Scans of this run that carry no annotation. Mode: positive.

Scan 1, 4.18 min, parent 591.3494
191.085 5
233.134 11
234.136 4
235.137 4
241.966 4
278.190 100
279.195 33
280.194 4
376.127 3

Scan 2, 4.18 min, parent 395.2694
103.111 14
118.087 100
118.835 5
119.093 3
171.007 13
191.088 9
193.132 10
215.046 10
228.157 5
261.942 3
265.044 9
277.942 8
278.193 12
279.185 12
280.190 7
282.972 13
285.173 8
325.094 6
331.223 6
337.161 10
351.122 10
353.167 9
354.412 7
354.842 7
361.108 11
374.879 6
377.325 11

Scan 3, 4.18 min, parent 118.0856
99.040 24
118.086 100

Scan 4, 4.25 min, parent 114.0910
113.759 6
113.981 10
114.092 100
114.151 3
114.189 3

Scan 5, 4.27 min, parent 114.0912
97.077 17
102.508 18
112.326 5
114.093 100

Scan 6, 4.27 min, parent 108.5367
87.007 50
97.519 30
98.513 100

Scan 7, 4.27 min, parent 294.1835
89.065 13
91.057 15
105.072 17
117.070 36
129.074 17
140.036 16
164.922 18
165.075 13
178.076 18
180.096 13
189.068 10
190.078 13
191.081 11
191.101 21
203.084 13
205.109 17
218.109 9
233.072 17
233.134 94
234.135 15
234.156 38
235.134 13
235.830 11
235.924 3
244.272 20
281.042 22
294.186 100

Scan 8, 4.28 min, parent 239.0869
89.059 26
107.069 25
163.071 30
175.966 15
176.024 24
176.056 18
196.983 34
222.114 10
239.089 100

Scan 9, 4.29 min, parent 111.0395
88.021 37
90.523 100
99.527 45
99.631 28
108.536 62

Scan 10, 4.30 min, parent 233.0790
105.068 18
129.053 26
150.935 26
162.128 36
190.078 17
204.023 32
214.985 26
217.109 30
225.078 24
233.082 100

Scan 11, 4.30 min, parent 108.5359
90.947 27
97.512 28
98.513 100

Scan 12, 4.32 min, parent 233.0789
87.933 4
125.096 34
131.930 39
173.075 35
175.034 43
182.105 57
187.001 21
208.959 31
212.007 26
217.106 28
218.106 30
233.079 100

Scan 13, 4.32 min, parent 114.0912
97.026 17
114.091 100

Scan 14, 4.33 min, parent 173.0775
90.903 33
97.992 59
107.951 35
113.952 55
148.975 44
173.081 100

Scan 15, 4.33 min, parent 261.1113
163.953 4
181.125 24
183.102 24
219.094 35
220.131 41
230.062 19
241.051 29
243.862 7
261.108 100

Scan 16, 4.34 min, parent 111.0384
87.006 100
88.028 29
96.011 31
97.027 33
99.013 28
100.012 19
100.131 25
109.037 31

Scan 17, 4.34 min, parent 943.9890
171.059 11
183.096 24
239.089 15
281.076 12
313.021 17
343.026 19
435.313 8
473.300 16
482.854 13
547.015 15
560.963 9
574.248 14
597.046 18
605.777 15
667.716 15
743.974 14
772.614 8
774.682 13
774.809 12
776.454 10
777.019 10
778.654 11
863.531 15
878.940 14
883.655 6
892.761 10
903.228 10
923.776 11
941.168 8
943.992 100

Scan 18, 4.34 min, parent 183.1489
106.073 30
125.036 44
131.046 20
139.111 41
141.094 8
141.957 31
143.997 26
147.081 36
149.989 38
152.082 22
156.138 65
157.150 40
159.967 100
161.971 44
165.042 30
178.000 30
183.147 42

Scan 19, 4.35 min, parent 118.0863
103.944 3
111.214 24
118.085 100

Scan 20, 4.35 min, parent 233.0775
105.078 96
160.099 93
173.088 77
179.084 89
199.000 63
211.926 51
215.168 67
216.053 100
217.104 76

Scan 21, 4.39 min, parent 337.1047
140.072 14
186.996 21
200.948 22
217.042 22
221.960 17
234.948 23
237.098 19
239.089 13
242.204 26
257.103 16
278.807 13
278.894 19
289.104 24
300.973 20
313.063 18
319.281 16
320.120 19
321.163 7
324.216 17
330.192 19
334.254 6
335.072 25
337.102 100

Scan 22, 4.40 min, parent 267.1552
103.053 94
154.095 43
202.031 81
206.044 100
248.052 54

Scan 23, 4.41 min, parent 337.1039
85.100 19
109.102 21
176.069 18
190.083 33
216.936 28
216.977 18
234.884 18
235.976 23
277.097 23
312.919 20
315.124 21
319.291 22
321.073 20
337.107 100

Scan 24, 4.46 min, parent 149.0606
90.977 51
105.038 60
107.021 36
108.911 34
130.006 44
130.087 63
130.969 26
149.060 100

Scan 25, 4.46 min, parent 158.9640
97.026 72
125.962 62
141.095 100
141.958 65
142.098 76

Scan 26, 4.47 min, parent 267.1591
123.120 81
158.962 86
161.064 34
194.840 66
202.105 89
207.104 100
222.942 48
248.939 83
250.944 73
251.187 53
261.196 39

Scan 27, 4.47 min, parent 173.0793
113.092 34
150.018 35
154.984 17
155.981 32
160.064 50
173.079 100

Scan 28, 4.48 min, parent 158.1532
102.094 15
133.971 11
143.971 15
158.153 100

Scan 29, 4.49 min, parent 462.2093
124.084 52
135.075 44
147.065 100
159.065 42
233.974 31
238.917 33
267.041 33
277.895 37
286.932 42
293.090 37
302.095 38
306.096 32
312.750 27
355.850 40
359.192 28
365.204 31
369.066 17
370.982 14
408.180 29
421.158 24
430.693 27
436.679 38
445.178 27
446.202 27
447.194 27

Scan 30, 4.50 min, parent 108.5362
87.003 36
97.513 50
98.014 37
98.512 100
106.520 30

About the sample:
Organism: Homo sapiens
Acquired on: maXis
Study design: Skin swabs from a single volunteer were collected at psoriasis lesions and at nearby healthy skin to compare skin metabolites. The design is a pilot observational comparison of lesional versus healthy skin, with blanks and empty swabs.
Material: skin swab
Method: C18 reverse phase, ESI positive, maXis
Clinical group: healthy
Extract: ethanol-water (1:1)
Data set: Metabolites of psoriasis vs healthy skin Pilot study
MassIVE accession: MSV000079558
